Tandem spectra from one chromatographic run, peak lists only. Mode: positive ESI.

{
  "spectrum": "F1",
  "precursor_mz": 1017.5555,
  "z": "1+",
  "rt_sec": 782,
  "ms2": [[177.0883, 73], [207.0989, 79], [237.1094, 5], [239.1249, 5], [253.1408, 14], [269.1355, 23], [283.1513, 100], [329.1926, 8], [377.2128, 5], [399.2509, 5], [429.3329, 12], [590.4005, 13], [590.9031, 7], [603.3436, 5], [612.4134, 11], [612.9153, 8], [634.9274, 5], [643.4642, 7]]
}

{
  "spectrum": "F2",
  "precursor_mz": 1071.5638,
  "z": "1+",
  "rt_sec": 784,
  "ms2": [[89.9703, 5], [102.9484, 4], [110.1181, 4], [140.8244, 4], [157.9213, 4], [427.0924, 4], [443.5192, 4], [455.4753, 7], [619.8778, 5], [649.3174, 5], [651.3291, 37], [681.3377, 23], [683.3550, 9], [727.3796, 7], [757.3906, 8], [809.7694, 7], [1009.5201, 6], [1071.5625, 100]]
}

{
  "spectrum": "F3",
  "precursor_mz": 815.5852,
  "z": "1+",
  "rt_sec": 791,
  "ms2": [[84.0807, 6], [165.1023, 3], [183.1128, 5], [191.1387, 3], [201.1233, 100], [202.1268, 4], [273.1447, 3], [283.1285, 4], [391.2549, 27], [392.2578, 2], [401.2394, 25], [402.2419, 3], [425.3375, 30], [426.3411, 4]]
}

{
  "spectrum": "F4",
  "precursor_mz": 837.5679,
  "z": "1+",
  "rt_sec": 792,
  "ms2": [[89.0597, 3], [89.9682, 2], [113.8662, 2], [183.1131, 2], [201.1233, 25], [354.9090, 2], [369.2509, 2], [395.2270, 18], [401.2399, 8], [413.2402, 2], [425.3391, 11], [465.3313, 2], [495.2424, 2], [521.1809, 1], [604.5115, 2], [665.5369, 2], [800.8926, 2], [837.5665, 100]]
}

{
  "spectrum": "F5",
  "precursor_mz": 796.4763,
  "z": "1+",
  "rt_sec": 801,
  "ms2": [[72.8760, 7], [89.9697, 5], [113.8702, 6], [150.8652, 5], [189.2297, 5], [197.2196, 5], [201.1236, 11], [212.8285, 7], [373.6509, 5], [554.2505, 6], [596.3599, 27], [767.7754, 7], [786.6625, 6], [796.4739, 100]]
}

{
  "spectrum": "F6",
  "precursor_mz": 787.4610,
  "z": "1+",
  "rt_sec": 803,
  "ms2": [[58.9334, 2], [89.9705, 2], [160.8379, 2], [184.0733, 23], [201.1234, 42], [297.0793, 2], [391.2557, 3], [397.3072, 7], [401.2398, 9], [455.4741, 3], [464.8786, 2], [467.8148, 2], [485.0578, 2], [486.1587, 2], [587.3843, 2], [625.0687, 3], [730.9260, 2], [787.4592, 100]]
}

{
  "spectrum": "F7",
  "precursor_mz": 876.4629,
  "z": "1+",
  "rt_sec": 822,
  "ms2": [[72.8751, 5], [78.9874, 4], [80.8876, 4], [80.8901, 5], [112.0312, 4], [201.1233, 21], [232.1259, 5], [245.9197, 5], [369.8418, 6], [474.3848, 6], [477.0822, 6], [505.2360, 6], [676.3928, 8], [830.4205, 43], [831.4208, 7], [876.4512, 100]]
}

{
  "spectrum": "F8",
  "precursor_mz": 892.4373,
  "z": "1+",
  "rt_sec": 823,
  "ms2": [[89.9678, 4], [95.0946, 5], [106.8564, 5], [132.0912, 5], [193.0475, 6], [201.1233, 10], [210.8158, 7], [231.7687, 5], [269.2914, 5], [643.1154, 8], [720.3138, 6], [809.7396, 7], [846.3919, 27], [849.8721, 6], [892.4348, 100]]
}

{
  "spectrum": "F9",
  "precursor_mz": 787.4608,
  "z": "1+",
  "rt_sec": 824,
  "ms2": [[80.8983, 2], [103.9095, 2], [184.0735, 12], [201.1234, 17], [223.2523, 2], [276.6939, 2], [293.9571, 2], [391.2555, 3], [401.2398, 3], [427.1893, 2], [455.4848, 2], [529.4255, 2], [580.4014, 2], [593.9089, 2], [657.1995, 2], [665.5698, 2], [732.1998, 2], [787.4598, 100]]
}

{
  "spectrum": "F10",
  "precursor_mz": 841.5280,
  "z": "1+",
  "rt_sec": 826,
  "ms2": [[68.9751, 3], [89.9677, 3], [113.8681, 4], [131.8476, 3], [201.1233, 49], [202.1259, 3], [216.7675, 3], [277.1252, 3], [283.8914, 3], [284.8959, 3], [397.6855, 3], [401.2391, 12], [523.7433, 4], [529.3050, 3], [562.4899, 3], [624.7173, 3], [809.7228, 4], [841.5276, 100]]
}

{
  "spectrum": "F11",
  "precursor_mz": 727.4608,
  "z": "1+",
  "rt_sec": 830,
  "ms2": [[72.0490, 2], [89.9685, 1], [191.9581, 1], [201.1237, 10], [275.0070, 2], [299.9825, 2], [383.1764, 2], [463.2159, 2], [467.1632, 2], [584.7427, 2], [727.4598, 100]]
}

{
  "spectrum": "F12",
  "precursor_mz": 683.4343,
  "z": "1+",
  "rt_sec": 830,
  "ms2": [[89.9667, 1], [89.9690, 1], [102.0587, 1], [155.8732, 1], [201.1235, 10], [218.8592, 1], [267.3013, 1], [337.1606, 3], [343.2238, 1], [368.9755, 1], [369.1483, 1], [385.1788, 1], [455.4573, 1], [463.1758, 1], [465.3713, 1], [496.4608, 1], [616.1569, 1], [683.4341, 100]]
}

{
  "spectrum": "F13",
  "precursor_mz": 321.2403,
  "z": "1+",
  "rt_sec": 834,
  "ms2": [[89.9701, 1], [145.9434, 1], [219.1743, 1], [228.2324, 1], [321.2401, 100]]
}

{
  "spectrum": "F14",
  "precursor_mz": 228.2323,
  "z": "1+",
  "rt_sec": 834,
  "ms2": [[51.0274, 1], [51.0357, 1], [86.0059, 4], [109.8832, 1], [113.8700, 1], [118.0781, 1], [137.8951, 1], [144.0443, 17], [144.9496, 1], [187.0861, 3], [228.2322, 100]]
}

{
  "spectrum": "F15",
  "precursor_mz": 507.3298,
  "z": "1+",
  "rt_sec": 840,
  "ms2": [[465.3319, 1], [467.2786, 2], [467.3141, 1], [507.3297, 100]]
}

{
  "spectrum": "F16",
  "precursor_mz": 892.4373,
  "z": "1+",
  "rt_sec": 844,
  "ms2": [[72.8751, 4], [80.8807, 3], [103.8859, 4], [118.9986, 3], [131.9983, 3], [134.8408, 3], [185.0374, 4], [189.0576, 3], [193.1660, 3], [201.1233, 4], [455.4858, 5], [477.0391, 5], [505.2135, 4], [521.2068, 5], [720.3164, 12], [846.3889, 26], [847.3992, 6], [892.4360, 100]]
}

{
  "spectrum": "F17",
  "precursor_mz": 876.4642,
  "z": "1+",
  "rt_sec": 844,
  "ms2": [[109.8640, 3], [150.1302, 3], [197.1260, 4], [312.8382, 3], [442.4872, 4], [455.4695, 4], [475.1264, 4], [487.2268, 4], [489.2377, 4], [495.3074, 4], [506.8013, 4], [600.7633, 4], [726.0735, 4], [780.3476, 4], [809.7058, 5], [830.4186, 33], [831.4202, 4], [876.4594, 100]]
}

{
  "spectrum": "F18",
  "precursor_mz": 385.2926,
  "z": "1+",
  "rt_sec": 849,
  "ms2": [[303.1905, 1], [343.2214, 21], [344.2248, 13], [345.2265, 1], [385.2917, 100]]
}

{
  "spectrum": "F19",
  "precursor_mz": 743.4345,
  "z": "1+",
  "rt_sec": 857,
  "ms2": [[80.8826, 3], [80.8851, 3], [89.9708, 4], [109.9902, 3], [124.8652, 2], [193.1937, 3], [201.1235, 31], [244.0776, 3], [319.2340, 3], [364.3215, 4], [401.2394, 7], [425.3374, 5], [455.4853, 6], [467.7928, 3], [475.3719, 3], [479.0235, 4], [694.5584, 4], [743.4343, 100]]
}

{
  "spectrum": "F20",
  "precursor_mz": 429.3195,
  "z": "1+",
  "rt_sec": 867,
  "ms2": [[84.0807, 1], [188.0705, 1], [201.1232, 1], [219.1341, 1], [343.2209, 1], [388.1397, 1], [429.3189, 100]]
}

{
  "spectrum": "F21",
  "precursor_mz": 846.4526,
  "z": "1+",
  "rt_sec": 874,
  "ms2": [[58.9059, 5], [113.8642, 9], [126.8997, 6], [236.9662, 6], [243.0251, 6], [271.8252, 7], [272.1152, 6], [279.0321, 7], [297.6767, 6], [319.0186, 7], [335.0770, 6], [353.7980, 7], [364.1473, 7], [400.1633, 6], [452.0645, 8], [492.3576, 7], [809.7122, 12], [846.4492, 100]]
}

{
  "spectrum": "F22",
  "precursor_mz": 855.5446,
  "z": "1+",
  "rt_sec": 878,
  "ms2": [[59.9817, 2], [80.0638, 2], [83.9846, 2], [89.0597, 4], [113.8649, 4], [201.1233, 20], [222.8095, 2], [285.7810, 2], [316.0158, 2], [334.6965, 2], [391.2577, 2], [401.2392, 4], [455.4790, 2], [465.3697, 3], [474.7691, 2], [809.7136, 2], [845.8530, 2], [855.5443, 100]]
}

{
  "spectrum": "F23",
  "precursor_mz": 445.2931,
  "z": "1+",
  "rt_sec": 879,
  "ms2": [[84.0807, 1], [201.1238, 1], [403.2934, 1], [445.2933, 100]]
}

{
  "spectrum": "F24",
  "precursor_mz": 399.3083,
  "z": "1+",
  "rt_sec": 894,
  "ms2": [[317.2056, 3], [359.2173, 1], [381.3123, 1], [399.3077, 100]]
}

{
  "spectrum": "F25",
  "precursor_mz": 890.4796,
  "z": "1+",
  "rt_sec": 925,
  "ms2": [[69.9637, 3], [72.8755, 3], [79.0111, 4], [101.0596, 5], [113.8685, 3], [193.0104, 3], [253.1048, 3], [267.7993, 4], [279.7961, 4], [288.3595, 3], [320.9752, 3], [485.3552, 4], [718.3530, 5], [725.1512, 4], [731.1135, 4], [844.4347, 41], [890.4800, 100]]
}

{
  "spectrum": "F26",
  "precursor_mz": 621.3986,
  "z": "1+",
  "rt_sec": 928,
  "ms2": [[50.9963, 1], [60.0406, 1], [61.0329, 1], [72.8751, 3], [73.0133, 2], [83.0268, 1], [110.9626, 1], [113.8675, 2], [115.0870, 2], [206.1404, 2], [336.8463, 2], [417.1973, 2], [450.9459, 2], [455.4899, 3], [508.0562, 2], [619.4357, 2], [621.3978, 100]]
}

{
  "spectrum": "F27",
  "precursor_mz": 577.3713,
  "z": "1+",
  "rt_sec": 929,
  "ms2": [[52.0524, 1], [57.9222, 1], [66.0414, 1], [66.0882, 1], [81.0699, 1], [113.8680, 1], [121.1013, 1], [215.1181, 2], [233.1279, 2], [241.1405, 1], [244.9622, 1], [493.5819, 1], [577.3712, 100]]
}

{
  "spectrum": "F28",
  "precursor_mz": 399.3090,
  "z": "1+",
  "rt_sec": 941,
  "ms2": [[84.0807, 1], [158.0600, 3], [175.0864, 1], [185.1284, 1], [199.0727, 1], [231.1128, 4], [282.2793, 1], [311.2936, 1], [359.2175, 1], [381.3132, 2], [382.3156, 1], [399.3074, 100]]
}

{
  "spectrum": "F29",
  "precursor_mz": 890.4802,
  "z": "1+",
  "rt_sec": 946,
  "ms2": [[113.8655, 3], [320.3436, 3], [352.9075, 3], [428.0495, 4], [455.4836, 4], [490.5335, 3], [519.2511, 5], [562.7350, 3], [600.0946, 3], [699.3644, 3], [718.3523, 5], [723.5593, 3], [756.8130, 3], [779.0239, 3], [787.4594, 3], [844.4352, 17], [845.4379, 6], [890.4784, 100]]
}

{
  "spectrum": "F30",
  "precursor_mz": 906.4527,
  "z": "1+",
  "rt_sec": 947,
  "ms2": [[63.9970, 1], [113.8659, 2], [139.9862, 2], [188.2128, 2], [215.0979, 2], [346.1060, 2], [382.1755, 2], [383.1791, 2], [420.7830, 2], [455.4689, 3], [517.2126, 3], [535.2257, 3], [698.0344, 2], [734.3343, 7], [742.2709, 2], [860.4103, 21], [861.4105, 6], [906.4525, 100]]
}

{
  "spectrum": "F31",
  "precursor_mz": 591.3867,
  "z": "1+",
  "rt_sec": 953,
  "ms2": [[89.0596, 2], [133.0858, 2], [591.3860, 100]]
}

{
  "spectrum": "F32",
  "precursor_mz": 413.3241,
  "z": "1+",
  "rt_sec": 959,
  "ms2": [[413.2119, 2], [413.3238, 100]]
}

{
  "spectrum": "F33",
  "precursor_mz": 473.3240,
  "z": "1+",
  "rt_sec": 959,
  "ms2": [[130.0652, 2], [193.0887, 1], [431.3225, 1], [433.2715, 1], [473.3197, 100]]
}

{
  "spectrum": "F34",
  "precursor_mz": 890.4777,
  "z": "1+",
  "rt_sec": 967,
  "ms2": [[113.8676, 2], [120.9391, 2], [193.0379, 2], [295.0233, 2], [370.9048, 2], [438.4332, 2], [476.6914, 2], [501.2393, 6], [503.2584, 2], [519.2517, 6], [646.0167, 2], [718.3564, 3], [732.3447, 2], [809.7253, 2], [844.4372, 27], [844.5128, 3], [845.4442, 6], [890.4787, 100]]
}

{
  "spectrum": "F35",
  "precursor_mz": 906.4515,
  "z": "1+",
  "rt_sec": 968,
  "ms2": [[65.9859, 2], [72.8753, 2], [72.9221, 2], [89.9693, 2], [174.8165, 2], [201.1236, 2], [277.1439, 2], [410.1907, 3], [455.4844, 3], [469.4717, 2], [499.4376, 2], [517.2138, 3], [535.2225, 8], [543.7175, 2], [734.3265, 4], [860.4124, 22], [861.4087, 4], [906.4520, 100]]
}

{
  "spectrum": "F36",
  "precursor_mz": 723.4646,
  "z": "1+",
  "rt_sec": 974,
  "ms2": [[58.9835, 3], [64.0452, 3], [73.8830, 3], [89.0597, 12], [113.8685, 3], [133.0858, 3], [186.0697, 3], [217.9185, 3], [222.9862, 3], [241.9258, 3], [475.9732, 3], [476.0083, 4], [476.0422, 4], [540.4630, 3], [575.8234, 3], [598.6812, 3], [643.0063, 3], [723.4624, 100]]
}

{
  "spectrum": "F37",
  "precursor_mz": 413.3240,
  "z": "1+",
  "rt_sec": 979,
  "ms2": [[395.3283, 1], [413.3238, 100]]
}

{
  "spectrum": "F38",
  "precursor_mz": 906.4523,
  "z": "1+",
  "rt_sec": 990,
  "ms2": [[113.8677, 2], [174.9345, 2], [246.2867, 2], [247.2562, 2], [305.9189, 3], [319.6688, 2], [335.3130, 2], [351.1469, 2], [384.6640, 2], [517.2126, 5], [535.2225, 9], [565.8312, 3], [734.3314, 9], [809.7381, 3], [860.4109, 27], [861.4094, 5], [868.2208, 3], [906.4514, 100]]
}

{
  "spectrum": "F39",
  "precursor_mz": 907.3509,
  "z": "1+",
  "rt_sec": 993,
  "ms2": [[113.8662, 4], [138.9588, 4], [139.9951, 5], [140.0002, 9], [189.2046, 4], [246.2778, 4], [335.2449, 4], [372.4115, 4], [409.1044, 5], [419.7635, 4], [475.5594, 4], [535.2227, 5], [645.1680, 4], [664.6184, 4], [828.3391, 5], [860.4042, 6], [861.4142, 5], [907.3472, 100]]
}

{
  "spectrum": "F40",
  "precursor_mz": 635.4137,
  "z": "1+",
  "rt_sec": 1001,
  "ms2": [[52.9281, 1], [53.9032, 1], [54.9764, 1], [72.8767, 1], [89.0597, 1], [94.0037, 1], [113.8699, 2], [133.0859, 3], [142.9077, 1], [192.8195, 1], [288.0252, 1], [291.2329, 1], [368.8252, 1], [476.1293, 1], [635.4134, 100]]
}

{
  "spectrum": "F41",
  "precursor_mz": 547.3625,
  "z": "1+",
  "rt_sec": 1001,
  "ms2": [[89.0595, 2], [225.0813, 1], [302.9956, 1], [337.6509, 1], [445.1118, 1], [456.5232, 1], [458.1893, 1], [467.4326, 1], [533.2963, 1], [547.3600, 100]]
}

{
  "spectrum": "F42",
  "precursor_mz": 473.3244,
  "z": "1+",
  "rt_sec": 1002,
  "ms2": [[89.9676, 1], [113.8657, 1], [130.0652, 1], [241.0627, 1], [392.2318, 1], [432.3179, 1], [433.2711, 2], [455.4700, 1], [473.3196, 100]]
}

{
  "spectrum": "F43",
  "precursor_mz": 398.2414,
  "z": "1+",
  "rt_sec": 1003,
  "ms2": [[52.9598, 1], [72.8749, 1], [89.9705, 1], [95.8728, 1], [100.9286, 1], [158.0610, 1], [193.0201, 1], [198.0583, 1], [201.1235, 1], [220.1401, 1], [272.8620, 1], [307.8325, 1], [353.4084, 1], [357.2015, 1], [381.3110, 1], [398.2416, 100]]
}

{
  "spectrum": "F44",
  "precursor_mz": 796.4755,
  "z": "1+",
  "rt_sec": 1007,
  "ms2": [[89.9697, 8], [113.8698, 10], [132.9046, 7], [139.9869, 8], [149.1100, 7], [157.1353, 7], [157.1876, 7], [198.7653, 7], [237.8357, 8], [287.2571, 7], [289.9901, 7], [295.2869, 7], [325.7204, 7], [406.4931, 9], [455.4855, 11], [520.0381, 8], [591.9595, 8], [796.4823, 100]]
}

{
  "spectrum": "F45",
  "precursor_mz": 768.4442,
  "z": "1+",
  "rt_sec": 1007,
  "ms2": [[55.9013, 7], [72.8763, 11], [78.0435, 8], [80.0279, 8], [89.9715, 11], [98.1116, 8], [98.9174, 10], [113.8715, 12], [120.8372, 9], [140.0011, 14], [140.0063, 9], [261.8285, 9], [309.7968, 11], [429.2981, 9], [455.4921, 15], [510.8829, 9], [768.4330, 100]]
}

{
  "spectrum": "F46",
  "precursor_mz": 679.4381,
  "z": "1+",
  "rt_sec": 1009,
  "ms2": [[87.8611, 4], [89.0594, 4], [89.9706, 4], [101.9959, 4], [107.8518, 4], [113.8685, 4], [120.9649, 5], [123.8418, 4], [139.9892, 5], [679.4385, 100]]
}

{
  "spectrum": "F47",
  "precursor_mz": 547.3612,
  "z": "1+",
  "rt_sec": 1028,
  "ms2": [[52.9646, 1], [89.0597, 2], [92.1034, 1], [115.8556, 1], [119.0091, 1], [119.9366, 1], [133.0860, 2], [139.8884, 1], [288.0835, 1], [455.4732, 2], [476.6880, 2], [547.3603, 100]]
}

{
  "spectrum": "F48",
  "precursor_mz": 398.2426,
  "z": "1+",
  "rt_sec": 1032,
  "ms2": [[72.8747, 1], [84.0807, 1], [89.9704, 1], [92.9486, 1], [102.0910, 1], [155.9622, 1], [185.1148, 1], [185.1290, 1], [201.1233, 1], [282.2789, 1], [356.2576, 1], [357.2007, 2], [381.3126, 1], [398.2413, 100]]
}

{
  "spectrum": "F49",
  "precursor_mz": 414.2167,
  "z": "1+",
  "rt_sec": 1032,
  "ms2": [[59.9759, 1], [72.8745, 1], [73.0469, 1], [74.0223, 1], [75.9424, 1], [84.0808, 2], [89.9679, 1], [125.0353, 1], [140.0063, 2], [194.2191, 1], [201.1233, 1], [271.7172, 1], [273.7638, 1], [344.9758, 2], [354.1488, 1], [414.2154, 100]]
}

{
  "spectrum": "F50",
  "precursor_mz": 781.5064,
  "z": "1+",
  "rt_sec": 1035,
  "ms2": [[62.0888, 3], [89.9685, 3], [113.9240, 3], [137.8802, 3], [140.0192, 3], [140.0605, 2], [158.9679, 3], [161.1455, 3], [186.8982, 3], [342.0545, 3], [395.6742, 3], [451.4815, 3], [455.4784, 4], [547.5240, 3], [565.9810, 3], [781.5085, 100]]
}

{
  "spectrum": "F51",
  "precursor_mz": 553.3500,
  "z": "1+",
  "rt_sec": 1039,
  "ms2": [[89.0597, 3], [263.1972, 2], [313.1804, 100], [314.1849, 7], [455.4776, 2], [553.3574, 11]]
}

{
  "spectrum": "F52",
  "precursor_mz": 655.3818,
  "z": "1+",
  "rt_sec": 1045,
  "ms2": [[51.9098, 3], [54.9645, 4], [57.0494, 4], [59.9423, 3], [85.9781, 4], [87.0438, 4], [201.8817, 5], [455.4728, 10], [498.5620, 6], [523.9705, 6], [527.4049, 6], [580.4446, 5], [655.3812, 100]]
}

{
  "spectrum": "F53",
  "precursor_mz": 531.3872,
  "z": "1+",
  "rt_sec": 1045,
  "ms2": [[52.9663, 2], [53.9285, 2], [71.0229, 2], [72.9523, 2], [73.0284, 2], [95.1269, 2], [105.0005, 19], [113.8678, 3], [135.1220, 2], [144.8525, 2], [192.8250, 2], [292.8121, 3], [381.4640, 3], [476.7018, 3], [531.3878, 100]]
}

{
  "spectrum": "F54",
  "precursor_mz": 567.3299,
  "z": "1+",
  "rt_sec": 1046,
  "ms2": [[83.8815, 1], [84.9031, 1], [89.9687, 2], [102.0777, 1], [113.8662, 2], [140.0078, 2], [140.1013, 1], [178.0883, 1], [212.2428, 1], [277.1772, 15], [327.1595, 14], [330.9248, 1], [348.7556, 2], [390.9756, 1], [423.1239, 2], [455.4835, 2], [567.3287, 100]]
}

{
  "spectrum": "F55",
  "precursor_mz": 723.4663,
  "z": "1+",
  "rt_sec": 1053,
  "ms2": [[52.9986, 3], [74.9423, 3], [89.0597, 10], [118.9757, 3], [133.0856, 5], [137.9513, 4], [157.0623, 4], [279.2602, 4], [309.2785, 15], [455.4618, 4], [541.0463, 5], [573.9100, 4], [723.4640, 100]]
}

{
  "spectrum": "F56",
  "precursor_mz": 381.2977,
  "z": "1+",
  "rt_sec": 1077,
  "ms2": [[84.0805, 2], [89.9657, 1], [89.9682, 1], [129.1020, 23], [185.1283, 5], [204.2016, 1], [219.8118, 1], [288.2737, 2], [305.7602, 1], [309.1448, 1], [341.2040, 2], [381.2959, 100]]
}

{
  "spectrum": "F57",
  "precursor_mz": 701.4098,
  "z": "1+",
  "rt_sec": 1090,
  "ms2": [[89.0597, 14], [89.9672, 7], [113.8657, 7], [133.0860, 15], [137.9206, 9], [140.0584, 10], [177.1121, 7], [184.1533, 7], [197.0953, 6], [207.0360, 7], [218.2518, 7], [245.8993, 6], [260.8887, 6], [267.7855, 7], [302.0770, 6], [451.1769, 7], [473.0172, 6], [701.4094, 100]]
}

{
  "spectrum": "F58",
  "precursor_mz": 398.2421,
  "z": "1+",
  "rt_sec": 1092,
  "ms2": [[86.0962, 1], [201.1230, 1], [353.3198, 1], [357.2014, 2], [381.3121, 2], [398.2416, 100]]
}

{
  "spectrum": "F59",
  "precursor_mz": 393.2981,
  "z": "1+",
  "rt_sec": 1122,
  "ms2": [[55.0767, 1], [72.8763, 1], [75.0608, 1], [77.9990, 1], [89.9716, 1], [129.1021, 6], [185.1286, 1], [192.9561, 1], [201.1710, 1], [238.8498, 1], [281.1718, 2], [376.2582, 2], [393.2969, 100]]
}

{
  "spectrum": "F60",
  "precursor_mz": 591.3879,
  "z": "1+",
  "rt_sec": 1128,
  "ms2": [[55.9779, 1], [61.9204, 1], [62.0085, 1], [89.0596, 4], [89.9670, 1], [96.9750, 1], [125.0002, 1], [125.1369, 1], [133.0862, 2], [192.9864, 2], [225.0004, 1], [412.2878, 2], [446.7579, 2], [455.4742, 2], [476.5528, 2], [481.3609, 2], [506.8485, 2], [591.3859, 100]]
}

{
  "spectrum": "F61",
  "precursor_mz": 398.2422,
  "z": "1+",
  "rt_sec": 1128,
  "ms2": [[73.9892, 2], [113.8682, 3], [125.9596, 2], [140.0570, 3], [140.0621, 3], [198.0644, 2], [344.0029, 2], [398.2413, 100]]
}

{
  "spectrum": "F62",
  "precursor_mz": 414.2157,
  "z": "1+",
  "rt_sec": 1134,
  "ms2": [[52.9452, 1], [61.9382, 1], [84.0807, 1], [89.9669, 1], [101.8760, 1], [113.8650, 1], [163.8515, 1], [192.8211, 1], [234.8097, 1], [246.2310, 1], [262.8888, 1], [301.1407, 1], [326.2330, 1], [414.2151, 100]]
}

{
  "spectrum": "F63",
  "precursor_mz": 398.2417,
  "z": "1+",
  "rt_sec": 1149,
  "ms2": [[86.0963, 1], [185.1285, 1], [201.1234, 1], [357.2014, 1], [381.3110, 1], [398.2411, 100]]
}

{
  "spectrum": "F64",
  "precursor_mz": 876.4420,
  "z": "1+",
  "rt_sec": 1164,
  "ms2": [[72.8757, 4], [113.8663, 3], [164.8362, 3], [183.0536, 3], [210.9854, 3], [239.8826, 3], [277.2006, 3], [290.1939, 4], [455.4703, 4], [476.8689, 4], [517.2146, 5], [535.2244, 13], [636.9026, 4], [682.8848, 3], [727.0133, 4], [778.3073, 4], [864.1025, 3], [876.4409, 100]]
}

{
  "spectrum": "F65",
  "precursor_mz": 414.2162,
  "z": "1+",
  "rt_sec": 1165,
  "ms2": [[84.0807, 1], [201.1233, 1], [373.1198, 2], [373.1418, 1], [373.2326, 1], [373.2822, 1], [374.3417, 2], [414.2153, 100]]
}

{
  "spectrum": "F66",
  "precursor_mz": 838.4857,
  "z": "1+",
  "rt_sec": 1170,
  "ms2": [[255.0427, 4], [298.0849, 4], [299.0693, 4], [325.2230, 9], [364.1324, 3], [379.1433, 18], [382.1420, 4], [397.1532, 61], [414.1565, 30], [455.4836, 4], [496.1635, 4], [497.2677, 13], [514.2703, 4], [596.2618, 4], [596.3589, 26], [597.3614, 4], [678.3611, 19], [838.4836, 100]]
}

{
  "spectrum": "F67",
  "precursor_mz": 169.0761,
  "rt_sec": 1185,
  "ms2": [[88.9683, 3], [96.9608, 2], [111.9843, 3], [113.9636, 2], [114.9715, 2], [126.9552, 2], [127.9538, 6], [127.9667, 3], [128.9506, 83], [146.9612, 12], [169.0759, 100]]
}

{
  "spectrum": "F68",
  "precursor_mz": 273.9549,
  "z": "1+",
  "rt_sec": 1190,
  "ms2": [[169.0172, 5], [187.0281, 5], [191.0591, 3], [191.9412, 4], [205.0749, 23], [209.9137, 4], [209.9517, 7], [210.9506, 13], [214.9177, 13], [223.0846, 6], [228.9614, 7], [231.8993, 3], [232.9282, 19], [232.9651, 4], [233.0336, 3], [233.0697, 100], [250.9387, 9], [251.0804, 16]]
}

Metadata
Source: Micromonospora chokoriensis
Instrument: Q Exactive
Study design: Micromonospora chokoriensis strains were grown on A1 agar and extracted to look for desferrioxamine and ferrioxamine siderophores.
Sample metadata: medium: A1 agar; method: Q Exactive; extract: Bligh and Dyer extraction, lower layer, methanol reconstituted
Project: Micromonospora DesFerrioxamines
